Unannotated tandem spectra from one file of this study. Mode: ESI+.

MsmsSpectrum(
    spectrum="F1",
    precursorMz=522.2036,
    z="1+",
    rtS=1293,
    ms2=[
    (179.0718, 332),
    (180.1231, 521),
    (436.8727, 327),
    (476.1578, 334),
    (477.1363, 463),
    (503.2472, 985),
    (504.2864, 1000),
    (505.2910, 396),
    (511.8701, 440),
    (513.5524, 329)
]
)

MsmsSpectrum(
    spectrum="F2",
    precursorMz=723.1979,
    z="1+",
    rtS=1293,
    ms2=[
    (560.2159, 196),
    (576.1862, 213),
    (591.1842, 188),
    (594.5187, 213),
    (678.2882, 387),
    (679.3663, 311),
    (692.4346, 200),
    (704.3152, 940),
    (705.3477, 1000),
    (706.3104, 478)
]
)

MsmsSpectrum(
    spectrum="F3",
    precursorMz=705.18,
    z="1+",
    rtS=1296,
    ms2=[
    (361.9945, 426),
    (363.0182, 683),
    (587.4186, 455),
    (588.2512, 390),
    (645.2793, 353),
    (660.2115, 379),
    (685.8165, 453),
    (686.4744, 659),
    (687.3503, 1000),
    (688.4064, 657)
]
)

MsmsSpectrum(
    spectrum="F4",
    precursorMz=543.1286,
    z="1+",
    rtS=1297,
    ms2=[
    (381.1454, 369),
    (397.2045, 291),
    (414.2992, 284),
    (469.3267, 296),
    (497.1060, 333),
    (498.2827, 279),
    (499.3740, 282),
    (524.1320, 776),
    (525.2675, 1000),
    (526.2915, 467)
]
)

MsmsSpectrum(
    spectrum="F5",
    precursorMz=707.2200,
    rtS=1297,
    ms2=[
    (365.1840, 485),
    (544.2812, 225),
    (646.1603, 220),
    (662.3884, 254),
    (663.4187, 270),
    (687.4064, 395),
    (688.4600, 1000),
    (689.3903, 694),
    (690.2931, 491),
    (697.1848, 324)
]
)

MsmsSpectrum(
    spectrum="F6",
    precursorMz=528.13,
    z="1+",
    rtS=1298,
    ms2=[
    (347.1685, 720),
    (365.2715, 1000),
    (366.2018, 172),
    (407.1549, 127),
    (408.1695, 250),
    (467.1858, 693),
    (468.1560, 243),
    (509.2575, 694),
    (510.2642, 238),
    (511.1534, 127)
]
)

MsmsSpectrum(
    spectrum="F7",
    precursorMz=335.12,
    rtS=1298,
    ms2=[
    (206.0778, 469),
    (217.1497, 541),
    (244.1488, 548),
    (245.1493, 217),
    (246.2094, 281),
    (262.0381, 149),
    (273.2266, 144),
    (316.1281, 466),
    (317.1321, 1000),
    (326.0468, 132)
]
)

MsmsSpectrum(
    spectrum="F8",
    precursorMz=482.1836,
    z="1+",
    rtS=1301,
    ms2=[
    (319.2374, 328),
    (350.2274, 207),
    (353.1611, 165),
    (421.2791, 171),
    (437.1569, 285),
    (445.1581, 188),
    (447.0016, 232),
    (463.1953, 900),
    (464.1681, 1000),
    (465.2771, 418)
]
)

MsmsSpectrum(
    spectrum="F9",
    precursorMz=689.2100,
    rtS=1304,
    ms2=[
    (347.2450, 155),
    (365.1968, 216),
    (509.3182, 280),
    (527.2726, 1000),
    (528.3493, 127),
    (629.3204, 486),
    (630.3215, 128),
    (671.3409, 266),
    (672.3316, 108),
    (679.1924, 191)
]
)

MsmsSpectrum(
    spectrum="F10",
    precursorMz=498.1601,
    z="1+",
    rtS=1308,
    ms2=[
    (351.2860, 270),
    (369.3386, 234),
    (383.9475, 242),
    (437.1371, 278),
    (453.3133, 352),
    (463.1738, 292),
    (479.2384, 1000),
    (480.2459, 786),
    (481.1912, 311),
    (488.7758, 395)
]
)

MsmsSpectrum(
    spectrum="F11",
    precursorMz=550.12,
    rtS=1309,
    ms2=[
    (207.0493, 568),
    (208.0212, 1000),
    (429.3390, 101),
    (430.1439, 325),
    (432.2731, 90),
    (505.1837, 102),
    (531.2809, 209),
    (532.3002, 237),
    (533.2731, 111),
    (540.7407, 102)
]
)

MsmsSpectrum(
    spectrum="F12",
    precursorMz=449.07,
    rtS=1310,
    ms2=[
    (223.0913, 799),
    (365.1733, 115),
    (381.1379, 546),
    (402.3350, 153),
    (403.1017, 1000),
    (430.2340, 158),
    (431.1281, 121),
    (432.1895, 131),
    (438.7220, 298),
    (441.2550, 266)
]
)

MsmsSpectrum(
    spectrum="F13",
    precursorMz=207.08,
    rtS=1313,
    ms2=[
    (123.0589, 503),
    (147.0818, 107),
    (161.8699, 150),
    (163.1962, 64),
    (184.1669, 49),
    (188.0400, 165),
    (189.0788, 98),
    (190.1278, 1000),
    (191.0381, 203),
    (198.2478, 65)
]
)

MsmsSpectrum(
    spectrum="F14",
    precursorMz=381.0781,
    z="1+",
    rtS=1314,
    ms2=[
    (230.1020, 207),
    (239.1192, 244),
    (250.1436, 855),
    (251.1733, 243),
    (292.1835, 471),
    (293.2602, 238),
    (294.2676, 481),
    (364.0750, 1000),
    (365.2434, 945),
    (366.2554, 505)
]
)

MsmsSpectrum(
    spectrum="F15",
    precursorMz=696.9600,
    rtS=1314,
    ms2=[
    (550.1920, 207),
    (566.2495, 248),
    (580.3625, 209),
    (621.9556, 231),
    (651.4421, 468),
    (652.4316, 264),
    (677.3920, 903),
    (678.3236, 1000),
    (679.2297, 648),
    (680.2059, 381)
]
)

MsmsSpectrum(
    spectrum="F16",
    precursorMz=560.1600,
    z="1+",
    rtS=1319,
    ms2=[
    (300.2530, 283),
    (414.1268, 219),
    (439.1122, 219),
    (499.1552, 328),
    (500.3615, 234),
    (515.2469, 303),
    (541.2540, 1000),
    (542.2521, 604),
    (543.2748, 285),
    (550.2286, 309)
]
)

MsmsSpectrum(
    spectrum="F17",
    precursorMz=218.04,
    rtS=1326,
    ms2=[
    (113.1421, 209),
    (115.0486, 216),
    (157.1938, 356),
    (158.1128, 219),
    (171.0691, 124),
    (175.0932, 335),
    (182.2156, 102),
    (199.1265, 423),
    (200.1360, 1000),
    (201.2317, 277)
]
)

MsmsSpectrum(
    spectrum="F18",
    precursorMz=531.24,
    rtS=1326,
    ms2=[
    (368.2109, 187),
    (384.2534, 256),
    (392.1350, 196),
    (410.1442, 287),
    (470.1310, 365),
    (486.2177, 255),
    (512.1823, 1000),
    (513.2661, 904),
    (514.1948, 280),
    (521.0631, 389)
]
)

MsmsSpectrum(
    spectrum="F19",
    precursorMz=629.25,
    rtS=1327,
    ms2=[
    (578.8341, 141),
    (579.5845, 79),
    (585.1022, 80),
    (610.2639, 201),
    (611.3788, 186),
    (612.5096, 107),
    (616.2383, 437),
    (618.6760, 148),
    (619.7033, 73),
    (621.9657, 1000)
]
)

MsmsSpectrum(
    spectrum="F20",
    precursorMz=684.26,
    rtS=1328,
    ms2=[
    (536.3602, 269),
    (537.2731, 168),
    (552.3928, 156),
    (555.3585, 229),
    (639.2399, 158),
    (640.2866, 170),
    (665.3059, 657),
    (666.3130, 1000),
    (667.2695, 467),
    (674.1279, 221)
]
)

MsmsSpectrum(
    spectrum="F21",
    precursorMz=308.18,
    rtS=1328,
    ms2=[
    (140.1017, 261),
    (175.1570, 257),
    (217.1034, 364),
    (234.1593, 230),
    (265.2490, 589),
    (272.2934, 575),
    (277.1443, 303),
    (289.0943, 753),
    (290.1861, 1000),
    (291.1275, 500)
]
)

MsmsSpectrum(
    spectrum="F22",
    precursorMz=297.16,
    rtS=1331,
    ms2=[
    (156.0746, 284),
    (168.0460, 520),
    (208.0505, 784),
    (209.0656, 365),
    (226.1153, 278),
    (230.1761, 244),
    (253.1434, 192),
    (278.0995, 704),
    (279.1148, 1000),
    (280.0859, 417)
]
)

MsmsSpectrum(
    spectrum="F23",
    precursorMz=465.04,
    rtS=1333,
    ms2=[
    (266.0782, 1000),
    (335.0972, 172),
    (420.2247, 232),
    (421.2555, 178),
    (446.1157, 565),
    (447.1289, 332),
    (448.1448, 723),
    (449.0829, 183),
    (454.9551, 241),
    (456.7411, 176)
]
)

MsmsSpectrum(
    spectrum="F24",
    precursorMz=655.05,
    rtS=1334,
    ms2=[
    (469.1072, 324),
    (507.2998, 185),
    (508.2319, 211),
    (526.3015, 197),
    (554.3648, 266),
    (610.1289, 406),
    (635.6461, 363),
    (636.3883, 1000),
    (637.3953, 990),
    (644.9623, 251)
]
)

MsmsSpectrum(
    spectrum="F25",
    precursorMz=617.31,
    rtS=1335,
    ms2=[
    (431.0293, 528),
    (469.0540, 219),
    (488.3936, 181),
    (503.0746, 254),
    (557.1889, 205),
    (572.2686, 244),
    (598.2402, 1000),
    (599.2097, 936),
    (600.1914, 273),
    (607.1845, 203)
]
)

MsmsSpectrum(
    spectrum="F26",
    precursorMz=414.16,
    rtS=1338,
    ms2=[
    (206.9821, 128),
    (223.0269, 145),
    (234.1634, 152),
    (246.1165, 216),
    (286.0668, 89),
    (378.3015, 86),
    (395.3905, 224),
    (396.1934, 1000),
    (397.0247, 143),
    (397.9970, 566)
]
)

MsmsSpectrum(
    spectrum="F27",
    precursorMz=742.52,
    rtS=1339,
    ms2=[
    (596.3532, 395),
    (612.6387, 267),
    (681.6855, 264),
    (697.2593, 383),
    (698.3571, 325),
    (699.2891, 327),
    (723.2499, 648),
    (724.2101, 933),
    (725.3171, 1000),
    (726.2386, 291)
]
)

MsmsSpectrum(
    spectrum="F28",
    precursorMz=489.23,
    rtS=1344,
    ms2=[
    (357.1984, 218),
    (400.1245, 246),
    (415.0685, 245),
    (444.2219, 294),
    (445.2000, 259),
    (470.3023, 1000),
    (471.2383, 580),
    (472.1987, 253),
    (479.1577, 233),
    (480.0970, 227)
]
)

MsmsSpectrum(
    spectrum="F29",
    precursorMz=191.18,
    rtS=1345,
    ms2=[
    (122.9826, 519),
    (130.1479, 85),
    (131.1652, 73),
    (147.0700, 127),
    (170.1169, 43),
    (172.1370, 261),
    (173.1203, 892),
    (174.0849, 1000),
    (175.0490, 196),
    (182.1626, 101)
]
)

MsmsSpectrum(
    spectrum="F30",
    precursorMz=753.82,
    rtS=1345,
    ms2=[
    (607.3210, 216),
    (624.3693, 220),
    (638.3513, 227),
    (639.4096, 257),
    (708.4183, 253),
    (709.3840, 239),
    (734.4823, 688),
    (735.4241, 1000),
    (736.3242, 631),
    (737.4152, 216)
]
)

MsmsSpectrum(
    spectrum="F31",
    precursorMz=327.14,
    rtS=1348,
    ms2=[
    (156.0541, 926),
    (157.1354, 542),
    (158.0639, 260),
    (226.1039, 904),
    (238.0540, 621),
    (282.1207, 389),
    (283.0600, 442),
    (308.1361, 1000),
    (309.1799, 560),
    (310.2493, 250)
]
)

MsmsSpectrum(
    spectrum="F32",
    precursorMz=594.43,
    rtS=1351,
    ms2=[
    (431.1080, 174),
    (447.2533, 198),
    (465.2302, 233),
    (480.2575, 164),
    (549.2385, 307),
    (550.2011, 225),
    (575.1887, 770),
    (576.2512, 1000),
    (577.1746, 510),
    (584.9829, 197)
]
)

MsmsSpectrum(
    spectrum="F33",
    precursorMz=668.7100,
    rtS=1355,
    ms2=[
    (325.1277, 429),
    (521.1799, 244),
    (539.3401, 181),
    (540.7236, 665),
    (550.1456, 187),
    (625.4078, 224),
    (649.3177, 481),
    (650.2979, 769),
    (651.4454, 673),
    (659.8667, 1000)
]
)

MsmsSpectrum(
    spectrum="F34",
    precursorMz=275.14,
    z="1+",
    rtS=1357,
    ms2=[
    (118.1348, 39),
    (156.0430, 1000),
    (157.0766, 933),
    (158.1192, 443),
    (186.0469, 398),
    (228.1241, 103),
    (229.1700, 39),
    (256.0944, 146),
    (257.0925, 62),
    (258.1722, 50)
]
)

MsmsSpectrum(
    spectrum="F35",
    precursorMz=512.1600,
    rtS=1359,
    ms2=[
    (391.1670, 617),
    (392.1651, 654),
    (440.2415, 338),
    (451.1873, 386),
    (452.1709, 333),
    (467.2356, 265),
    (493.2831, 799),
    (494.2260, 1000),
    (495.2323, 278),
    (502.5052, 667)
]
)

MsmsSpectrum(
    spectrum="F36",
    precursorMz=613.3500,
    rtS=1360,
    ms2=[
    (484.3655, 217),
    (541.5518, 220),
    (564.4005, 240),
    (565.0649, 201),
    (594.2771, 691),
    (595.3075, 562),
    (596.2288, 246),
    (601.7279, 1000),
    (603.4980, 272),
    (604.2849, 287)
]
)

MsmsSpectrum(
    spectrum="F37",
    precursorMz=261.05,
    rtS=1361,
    ms2=[
    (129.1184, 166),
    (140.0788, 67),
    (143.0888, 79),
    (173.1344, 791),
    (190.9714, 60),
    (201.2521, 64),
    (215.0338, 72),
    (242.0807, 1000),
    (243.1422, 538),
    (244.2725, 240)
]
)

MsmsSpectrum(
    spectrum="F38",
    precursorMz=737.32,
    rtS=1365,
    ms2=[
    (589.2585, 188),
    (590.2872, 190),
    (608.3219, 238),
    (623.4405, 155),
    (692.3120, 268),
    (693.3095, 208),
    (718.2708, 890),
    (719.3746, 1000),
    (720.4681, 209),
    (728.2716, 212)
]
)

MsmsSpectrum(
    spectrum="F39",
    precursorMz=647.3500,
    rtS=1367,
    ms2=[
    (499.1889, 231),
    (518.3864, 190),
    (531.3074, 191),
    (602.2703, 349),
    (603.1252, 351),
    (604.3113, 174),
    (628.3785, 854),
    (629.3146, 1000),
    (630.2175, 407),
    (637.3553, 271)
]
)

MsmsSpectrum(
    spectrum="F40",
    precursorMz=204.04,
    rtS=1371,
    ms2=[
    (116.0925, 298),
    (136.1408, 308),
    (143.1059, 260),
    (148.1406, 323),
    (158.2015, 434),
    (183.1881, 1000),
    (185.1160, 780),
    (186.1745, 776),
    (191.9899, 398),
    (195.2169, 271)
]
)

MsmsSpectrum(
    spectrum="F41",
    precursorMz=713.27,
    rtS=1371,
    ms2=[
    (566.1359, 251),
    (583.2797, 209),
    (637.9199, 263),
    (651.8492, 222),
    (668.4604, 315),
    (669.4768, 255),
    (694.4092, 1000),
    (695.3184, 552),
    (696.3496, 390),
    (703.1339, 238)
]
)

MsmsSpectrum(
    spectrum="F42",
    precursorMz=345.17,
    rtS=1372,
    ms2=[
    (158.1721, 380),
    (196.8969, 480),
    (228.1867, 459),
    (246.1837, 292),
    (255.1193, 249),
    (256.1387, 289),
    (264.2812, 295),
    (326.1513, 575),
    (327.2151, 1000),
    (328.2707, 671)
]
)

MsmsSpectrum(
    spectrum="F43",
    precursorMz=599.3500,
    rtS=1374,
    ms2=[
    (436.2677, 293),
    (527.6007, 208),
    (538.2628, 568),
    (539.2720, 188),
    (554.1000, 215),
    (580.2164, 665),
    (581.2573, 643),
    (582.1113, 539),
    (587.7488, 1000),
    (589.6525, 275)
]
)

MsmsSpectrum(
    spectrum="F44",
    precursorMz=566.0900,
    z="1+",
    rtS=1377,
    ms2=[
    (223.0352, 658),
    (224.0694, 415),
    (434.0330, 279),
    (435.2726, 288),
    (494.4456, 259),
    (547.3170, 1000),
    (548.1711, 754),
    (549.2816, 510),
    (556.1011, 461),
    (557.1879, 642)
]
)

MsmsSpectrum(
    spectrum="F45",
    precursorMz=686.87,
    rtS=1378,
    ms2=[
    (538.3122, 151),
    (557.3981, 190),
    (570.3867, 216),
    (641.4998, 347),
    (642.4600, 210),
    (651.2481, 146),
    (667.3525, 562),
    (668.2560, 1000),
    (669.2925, 570),
    (670.2399, 156)
]
)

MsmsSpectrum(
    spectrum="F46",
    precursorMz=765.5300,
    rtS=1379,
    ms2=[
    (618.3912, 301),
    (636.3625, 240),
    (637.2675, 241),
    (650.3740, 255),
    (721.3589, 388),
    (722.3220, 247),
    (729.4169, 250),
    (746.4264, 1000),
    (747.4548, 868),
    (748.3538, 490)
]
)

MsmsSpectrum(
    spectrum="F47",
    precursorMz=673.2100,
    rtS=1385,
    ms2=[
    (488.2247, 545),
    (525.2526, 282),
    (527.2617, 222),
    (583.0078, 251),
    (628.2438, 320),
    (629.3170, 281),
    (654.2845, 766),
    (655.2642, 1000),
    (656.1532, 500),
    (663.3582, 397)
]
)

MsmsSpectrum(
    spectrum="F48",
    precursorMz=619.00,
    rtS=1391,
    ms2=[
    (415.1625, 253),
    (472.1575, 233),
    (489.3615, 257),
    (574.2268, 301),
    (600.1901, 1000),
    (601.1918, 858),
    (602.1945, 452),
    (606.8323, 295),
    (607.7726, 284),
    (608.9357, 252)
]
)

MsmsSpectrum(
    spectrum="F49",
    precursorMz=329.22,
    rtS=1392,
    ms2=[
    (166.1441, 163),
    (180.9271, 402),
    (230.0335, 216),
    (238.1095, 375),
    (240.1301, 169),
    (268.1924, 223),
    (282.0534, 155),
    (284.1356, 377),
    (310.1007, 1000),
    (311.1146, 493)
]
)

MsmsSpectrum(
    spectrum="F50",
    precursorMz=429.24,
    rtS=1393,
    ms2=[
    (186.0908, 522),
    (214.1271, 567),
    (223.0216, 342),
    (228.1254, 1000),
    (246.0433, 231),
    (339.1992, 228),
    (410.2482, 823),
    (411.2335, 757),
    (412.2134, 339),
    (420.1460, 507)
]
)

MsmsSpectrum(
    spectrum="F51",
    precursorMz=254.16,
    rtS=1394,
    ms2=[
    (140.1318, 20),
    (194.2166, 618),
    (195.1850, 1000),
    (212.2371, 33),
    (220.2643, 42),
    (237.1736, 340)
]
)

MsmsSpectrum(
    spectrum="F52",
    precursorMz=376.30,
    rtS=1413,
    ms2=[
    (207.0523, 174),
    (230.0913, 1000),
    (246.0318, 156),
    (248.1214, 151),
    (285.2099, 225),
    (315.9298, 145),
    (357.2314, 487),
    (358.1850, 366),
    (359.1093, 482),
    (360.2193, 184)
]
)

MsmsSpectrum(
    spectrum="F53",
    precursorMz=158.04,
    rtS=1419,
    ms2=[
    (99.0874, 55),
    (112.0930, 257),
    (113.1012, 700),
    (114.1069, 1000),
    (115.0257, 25)
]
)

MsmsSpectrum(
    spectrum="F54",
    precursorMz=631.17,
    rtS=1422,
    ms2=[
    (468.2679, 196),
    (483.1227, 302),
    (484.1389, 208),
    (502.3030, 338),
    (586.3588, 242),
    (587.2926, 263),
    (612.1943, 921),
    (613.1606, 1000),
    (614.1648, 363),
    (621.3945, 298)
]
)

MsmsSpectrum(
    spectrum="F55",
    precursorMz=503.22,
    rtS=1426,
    ms2=[
    (339.9793, 225),
    (371.1541, 270),
    (429.1111, 186),
    (458.0819, 393),
    (459.1835, 198),
    (484.2745, 1000),
    (485.3061, 782),
    (486.2610, 422),
    (493.2247, 550),
    (494.0313, 322)
]
)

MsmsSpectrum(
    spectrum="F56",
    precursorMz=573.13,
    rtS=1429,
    ms2=[
    (230.0463, 621),
    (452.1751, 347),
    (512.1857, 347),
    (513.2848, 171),
    (528.1539, 220),
    (554.2440, 1000),
    (555.2355, 776),
    (556.1944, 305),
    (562.9215, 170),
    (563.5714, 184)
]
)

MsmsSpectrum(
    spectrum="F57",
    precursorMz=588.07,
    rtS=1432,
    ms2=[
    (246.0589, 443),
    (467.2189, 243),
    (472.2677, 206),
    (474.1167, 306),
    (527.1348, 273),
    (544.4877, 244),
    (569.1240, 1000),
    (570.2004, 754),
    (571.1359, 473),
    (578.1706, 290)
]
)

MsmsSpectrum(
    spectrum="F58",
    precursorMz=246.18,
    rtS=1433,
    ms2=[
    (112.1047, 98),
    (129.1715, 215),
    (158.1255, 79),
    (171.1678, 88),
    (175.2157, 76),
    (189.1384, 85),
    (199.1257, 236),
    (228.2000, 104),
    (229.1850, 1000),
    (230.1856, 66)
]
)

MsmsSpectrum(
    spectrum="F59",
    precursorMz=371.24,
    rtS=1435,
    ms2=[
    (208.0549, 75),
    (223.8404, 86),
    (241.1359, 75),
    (254.1854, 1000),
    (256.1601, 61),
    (297.0971, 66),
    (327.0632, 47),
    (352.1546, 145),
    (353.1312, 380),
    (354.1206, 91)
]
)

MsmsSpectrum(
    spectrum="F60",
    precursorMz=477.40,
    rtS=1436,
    ms2=[
    (359.2834, 178),
    (365.2083, 183),
    (386.0514, 230),
    (387.1620, 913),
    (388.0742, 266),
    (433.1823, 246),
    (458.2443, 646),
    (459.1916, 1000),
    (460.2600, 366),
    (467.5598, 455)
]
)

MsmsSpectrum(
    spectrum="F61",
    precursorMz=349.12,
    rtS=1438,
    ms2=[
    (136.1189, 291),
    (230.1295, 208),
    (231.1991, 248),
    (258.2506, 417),
    (259.1826, 322),
    (260.1713, 455),
    (304.1881, 168),
    (330.1722, 751),
    (331.1827, 1000),
    (332.2372, 188)
]
)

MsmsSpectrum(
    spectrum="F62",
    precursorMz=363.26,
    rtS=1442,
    ms2=[
    (156.0710, 603),
    (230.0719, 352),
    (245.2290, 194),
    (246.2127, 1000),
    (272.1524, 403),
    (273.1642, 281),
    (281.1020, 202),
    (344.2614, 612),
    (345.2339, 654),
    (346.2625, 319)
]
)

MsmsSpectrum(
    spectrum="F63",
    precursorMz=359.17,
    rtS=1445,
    ms2=[
    (156.0411, 281),
    (242.2737, 199),
    (269.1208, 271),
    (271.1562, 463),
    (313.2447, 173),
    (315.2377, 164),
    (340.1959, 513),
    (341.1418, 1000),
    (342.1313, 466),
    (350.1252, 228)
]
)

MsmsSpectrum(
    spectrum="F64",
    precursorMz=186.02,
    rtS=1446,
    ms2=[
    (140.1641, 37),
    (142.1424, 139),
    (158.1241, 53),
    (167.0606, 1000),
    (168.0049, 997),
    (169.1730, 96)
]
)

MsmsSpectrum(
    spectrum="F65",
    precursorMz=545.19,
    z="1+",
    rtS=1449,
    ms2=[
    (382.2213, 283),
    (397.0666, 233),
    (398.2074, 267),
    (413.1822, 211),
    (500.1543, 254),
    (522.6581, 288),
    (526.2000, 894),
    (527.2621, 1000),
    (528.1886, 371),
    (535.1156, 466)
]
)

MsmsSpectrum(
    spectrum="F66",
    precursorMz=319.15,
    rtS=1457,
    ms2=[
    (204.2030, 131),
    (228.1528, 235),
    (229.1725, 193),
    (230.1257, 271),
    (259.1481, 186),
    (274.1580, 118),
    (282.1343, 123),
    (300.1502, 1000),
    (301.1133, 563),
    (302.1851, 117)
]
)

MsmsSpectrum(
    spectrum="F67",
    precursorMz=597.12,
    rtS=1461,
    ms2=[
    (450.2950, 208),
    (465.3984, 182),
    (467.2790, 191),
    (468.2560, 222),
    (469.2581, 202),
    (538.3273, 252),
    (578.3282, 932),
    (579.2993, 1000),
    (580.3600, 252),
    (587.4528, 216)
]
)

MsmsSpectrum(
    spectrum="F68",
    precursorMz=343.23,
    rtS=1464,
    ms2=[
    (156.0653, 337),
    (162.1059, 439),
    (180.1074, 587),
    (252.1003, 181),
    (283.1344, 153),
    (284.1917, 214),
    (324.1815, 1000),
    (325.1694, 605),
    (326.2077, 428),
    (333.9702, 320)
]
)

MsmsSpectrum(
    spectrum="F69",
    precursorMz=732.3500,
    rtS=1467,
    ms2=[
    (585.4410, 294),
    (615.1149, 234),
    (670.4846, 219),
    (688.3596, 279),
    (689.4396, 240),
    (713.4193, 489),
    (714.3773, 1000),
    (715.3816, 541),
    (716.4763, 224),
    (722.3995, 285)
]
)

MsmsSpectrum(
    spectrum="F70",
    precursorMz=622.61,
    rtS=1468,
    ms2=[
    (246.0268, 171),
    (415.0559, 363),
    (431.1888, 251),
    (437.0695, 223),
    (506.3442, 138),
    (577.4773, 345),
    (603.2043, 693),
    (604.1710, 1000),
    (605.2968, 569),
    (612.6805, 291)
]
)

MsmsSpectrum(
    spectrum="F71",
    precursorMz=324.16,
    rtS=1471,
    ms2=[
    (156.1070, 679),
    (233.1087, 335),
    (278.1752, 213),
    (279.1391, 353),
    (281.1275, 509),
    (305.1969, 1000),
    (306.1079, 904),
    (307.0786, 671),
    (314.2649, 200),
    (315.0933, 244)
]
)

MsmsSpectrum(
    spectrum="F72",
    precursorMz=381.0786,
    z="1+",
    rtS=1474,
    ms2=[
    (156.1613, 277),
    (202.1888, 1000),
    (250.2477, 290),
    (262.1506, 237),
    (290.2642, 422),
    (292.1770, 769),
    (345.3908, 342),
    (362.3958, 823),
    (363.3419, 327),
    (372.1477, 457)
]
)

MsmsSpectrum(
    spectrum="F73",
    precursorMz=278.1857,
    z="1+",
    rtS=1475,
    ms2=[
    (160.0994, 73),
    (186.1095, 89),
    (187.0941, 395),
    (188.0816, 170),
    (189.1703, 102),
    (232.1813, 103),
    (233.2330, 133),
    (259.2100, 796),
    (260.1864, 1000),
    (261.1711, 173)
]
)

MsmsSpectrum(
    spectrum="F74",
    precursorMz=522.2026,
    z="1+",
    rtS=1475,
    ms2=[
    (178.9143, 355),
    (375.2079, 253),
    (390.0732, 311),
    (432.1626, 277),
    (477.2979, 276),
    (491.1207, 259),
    (503.2975, 1000),
    (504.2645, 848),
    (505.3271, 300),
    (512.7010, 380)
]
)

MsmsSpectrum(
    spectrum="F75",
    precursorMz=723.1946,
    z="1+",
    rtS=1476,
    ms2=[
    (576.3007, 219),
    (594.3950, 170),
    (607.3608, 191),
    (608.4418, 190),
    (678.3666, 339),
    (679.2787, 258),
    (704.3782, 777),
    (705.3809, 1000),
    (706.3763, 558),
    (714.2036, 203)
]
)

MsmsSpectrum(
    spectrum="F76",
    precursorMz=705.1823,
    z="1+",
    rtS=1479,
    ms2=[
    (362.1583, 520),
    (363.1754, 615),
    (543.1250, 722),
    (557.1801, 508),
    (613.6417, 554),
    (645.2087, 456),
    (685.6804, 681),
    (686.5383, 999),
    (687.3412, 1000),
    (688.3276, 749)
]
)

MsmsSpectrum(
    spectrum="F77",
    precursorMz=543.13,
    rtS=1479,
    ms2=[
    (285.9888, 245),
    (380.3835, 219),
    (381.1318, 236),
    (395.1353, 219),
    (415.1058, 223),
    (498.0830, 318),
    (524.1793, 1000),
    (525.2306, 767),
    (526.2146, 339),
    (533.6644, 292)
]
)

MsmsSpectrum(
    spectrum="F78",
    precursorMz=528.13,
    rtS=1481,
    ms2=[
    (347.1487, 697),
    (348.2411, 108),
    (365.1613, 1000),
    (366.1862, 132),
    (407.1796, 104),
    (408.1457, 125),
    (467.2559, 674),
    (468.2362, 193),
    (509.2076, 604),
    (510.2354, 242)
]
)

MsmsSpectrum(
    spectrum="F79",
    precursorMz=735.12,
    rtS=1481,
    ms2=[
    (392.1486, 412),
    (588.2708, 248),
    (614.1346, 278),
    (659.8654, 249),
    (674.1655, 212),
    (690.3940, 328),
    (691.2672, 234),
    (716.3514, 969),
    (717.3624, 1000),
    (718.4841, 361)
]
)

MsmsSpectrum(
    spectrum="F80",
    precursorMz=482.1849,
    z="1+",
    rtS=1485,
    ms2=[
    (140.1672, 228),
    (319.1795, 247),
    (350.1196, 269),
    (423.1657, 260),
    (437.2462, 205),
    (438.2191, 257),
    (463.2194, 650),
    (464.2415, 1000),
    (465.1414, 496),
    (472.4369, 412)
]
)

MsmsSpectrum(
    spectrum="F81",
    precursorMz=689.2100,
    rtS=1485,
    ms2=[
    (347.1776, 193),
    (365.1072, 232),
    (509.1621, 364),
    (527.2714, 1000),
    (528.2727, 187),
    (629.2266, 613),
    (630.2500, 159),
    (670.6137, 145),
    (671.3258, 259),
    (679.3379, 249)
]
)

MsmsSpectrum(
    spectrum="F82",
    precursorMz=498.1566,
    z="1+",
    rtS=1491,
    ms2=[
    (351.3516, 339),
    (378.2551, 267),
    (408.3026, 263),
    (437.2695, 271),
    (453.2651, 309),
    (479.2224, 787),
    (480.1930, 1000),
    (481.1467, 394),
    (488.0915, 276),
    (489.1348, 475)
]
)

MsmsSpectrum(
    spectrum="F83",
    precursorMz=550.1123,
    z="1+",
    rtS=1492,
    ms2=[
    (207.0692, 306),
    (208.1029, 1000),
    (430.1970, 127),
    (460.2815, 45),
    (489.9531, 68),
    (503.1180, 28),
    (531.2162, 40),
    (532.2681, 79),
    (533.2506, 41),
    (541.6581, 28)
]
)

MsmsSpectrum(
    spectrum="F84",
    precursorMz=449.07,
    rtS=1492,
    ms2=[
    (223.0190, 747),
    (250.2300, 124),
    (365.2582, 107),
    (381.1452, 574),
    (403.1523, 1000),
    (430.1090, 130),
    (431.2138, 113),
    (432.2727, 138),
    (438.8085, 260),
    (441.4037, 381)
]
)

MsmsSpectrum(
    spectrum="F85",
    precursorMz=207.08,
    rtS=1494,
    ms2=[
    (118.0793, 198),
    (122.9487, 578),
    (161.1661, 99),
    (162.0058, 210),
    (162.8254, 219),
    (178.1881, 101),
    (188.1140, 218),
    (189.2435, 223),
    (190.0127, 1000),
    (191.1346, 164)
]
)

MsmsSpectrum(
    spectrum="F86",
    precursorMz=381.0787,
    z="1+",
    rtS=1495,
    ms2=[
    (202.1255, 213),
    (250.1203, 834),
    (251.1095, 250),
    (292.1245, 324),
    (294.1687, 220),
    (364.1114, 1000),
    (365.1361, 628),
    (366.0891, 412),
    (373.1344, 369),
    (374.1151, 240)
]
)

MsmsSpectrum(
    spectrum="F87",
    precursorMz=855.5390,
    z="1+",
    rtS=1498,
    ms2=[
    (569.3069, 86),
    (689.2833, 147),
    (711.1431, 96),
    (812.4689, 85),
    (821.5671, 91),
    (838.5074, 240),
    (839.5667, 1000),
    (840.5548, 726),
    (841.6425, 158),
    (847.9510, 94)
]
)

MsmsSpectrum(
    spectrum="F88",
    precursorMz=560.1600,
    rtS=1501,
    ms2=[
    (300.1763, 869),
    (385.3376, 388),
    (412.5067, 350),
    (413.3048, 369),
    (499.2487, 388),
    (500.3635, 323),
    (515.2763, 380),
    (541.3191, 978),
    (542.2333, 1000),
    (543.2057, 622)
]
)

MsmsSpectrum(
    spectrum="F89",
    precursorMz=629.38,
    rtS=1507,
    ms2=[
    (481.1260, 95),
    (560.2409, 122),
    (579.2107, 195),
    (607.6808, 97),
    (610.3096, 207),
    (611.2719, 297),
    (612.4923, 188),
    (616.3497, 404),
    (619.0548, 231),
    (622.1999, 1000)
]
)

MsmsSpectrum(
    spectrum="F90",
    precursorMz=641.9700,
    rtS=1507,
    ms2=[
    (472.2116, 333),
    (580.4071, 177),
    (597.4420, 350),
    (598.3092, 179),
    (622.5605, 192),
    (623.2993, 1000),
    (624.3079, 821),
    (625.2189, 413),
    (631.8490, 247),
    (632.6863, 197)
]
)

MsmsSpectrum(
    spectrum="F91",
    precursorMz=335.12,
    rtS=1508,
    ms2=[
    (202.1621, 108),
    (206.0480, 309),
    (217.1572, 409),
    (244.1730, 551),
    (245.1336, 122),
    (246.2221, 208),
    (263.2231, 136),
    (316.1740, 485),
    (317.1276, 1000),
    (318.2025, 128)
]
)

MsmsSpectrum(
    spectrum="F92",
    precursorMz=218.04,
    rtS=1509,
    ms2=[
    (113.1092, 179),
    (127.1290, 140),
    (129.1634, 152),
    (171.1463, 99),
    (173.1718, 74),
    (174.1404, 105),
    (175.2119, 242),
    (199.1263, 389),
    (200.1139, 1000),
    (201.2085, 186)
]
)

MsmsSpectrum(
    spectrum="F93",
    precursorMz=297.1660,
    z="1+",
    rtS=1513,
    ms2=[
    (140.1315, 263),
    (156.1143, 521),
    (168.1365, 542),
    (208.0591, 1000),
    (209.0166, 693),
    (225.2570, 306),
    (226.2610, 242),
    (278.0531, 937),
    (279.1038, 990),
    (280.1167, 339)
]
)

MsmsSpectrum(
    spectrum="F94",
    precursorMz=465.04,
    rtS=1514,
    ms2=[
    (266.1927, 238),
    (357.9409, 358),
    (446.2094, 618),
    (447.2385, 536),
    (448.3163, 346),
    (453.8189, 416),
    (454.9498, 276),
    (456.2056, 1000),
    (456.9752, 200),
    (458.0585, 317)
]
)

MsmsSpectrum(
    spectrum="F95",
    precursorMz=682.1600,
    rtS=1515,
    ms2=[
    (534.2241, 104),
    (552.0448, 129),
    (591.3802, 134),
    (607.2675, 144),
    (638.0529, 122),
    (663.1689, 394),
    (664.1267, 494),
    (665.1462, 317),
    (671.7812, 1000),
    (672.5278, 253)
]
)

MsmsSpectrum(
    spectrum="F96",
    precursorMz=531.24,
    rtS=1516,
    ms2=[
    (350.1672, 179),
    (384.1836, 198),
    (402.2542, 221),
    (410.2409, 469),
    (470.2435, 273),
    (486.2029, 182),
    (512.2960, 1000),
    (513.3640, 822),
    (514.3059, 354),
    (521.5541, 411)
]
)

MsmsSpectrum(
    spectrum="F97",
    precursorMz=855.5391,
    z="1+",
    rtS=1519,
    ms2=[
    (327.2458, 87),
    (512.3525, 61),
    (551.3703, 113),
    (568.4010, 104),
    (664.2734, 47),
    (820.5280, 49),
    (836.4031, 69),
    (837.5233, 140),
    (838.5521, 1000),
    (839.5466, 194)
]
)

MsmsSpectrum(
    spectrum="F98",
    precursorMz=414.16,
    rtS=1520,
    ms2=[
    (207.1407, 115),
    (216.2002, 87),
    (222.9789, 112),
    (234.0643, 135),
    (246.0528, 174),
    (301.1578, 70),
    (395.2451, 145),
    (396.1898, 1000),
    (397.0573, 117),
    (398.0388, 470)
]
)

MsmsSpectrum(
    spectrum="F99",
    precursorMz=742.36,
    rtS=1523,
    ms2=[
    (399.3154, 198),
    (497.4583, 203),
    (595.2480, 201),
    (613.5146, 193),
    (626.4388, 165),
    (697.3286, 255),
    (698.3863, 240),
    (723.3087, 651),
    (724.4084, 1000),
    (725.4990, 310)
]
)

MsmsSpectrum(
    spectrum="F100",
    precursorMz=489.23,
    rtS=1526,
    ms2=[
    (357.2355, 437),
    (400.2297, 319),
    (415.1082, 254),
    (428.2124, 277),
    (443.3415, 230),
    (470.2878, 1000),
    (471.2480, 896),
    (472.1788, 409),
    (479.4236, 241),
    (480.5058, 351)
]
)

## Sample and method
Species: Bacillus
Instrument: LTQ FT
Sample: material: bacterial colony; method: nanoDESI LTQ FT
Title: MS/MS networking guided analysis of molecule and gene cluster families - Figure 1
MassIVE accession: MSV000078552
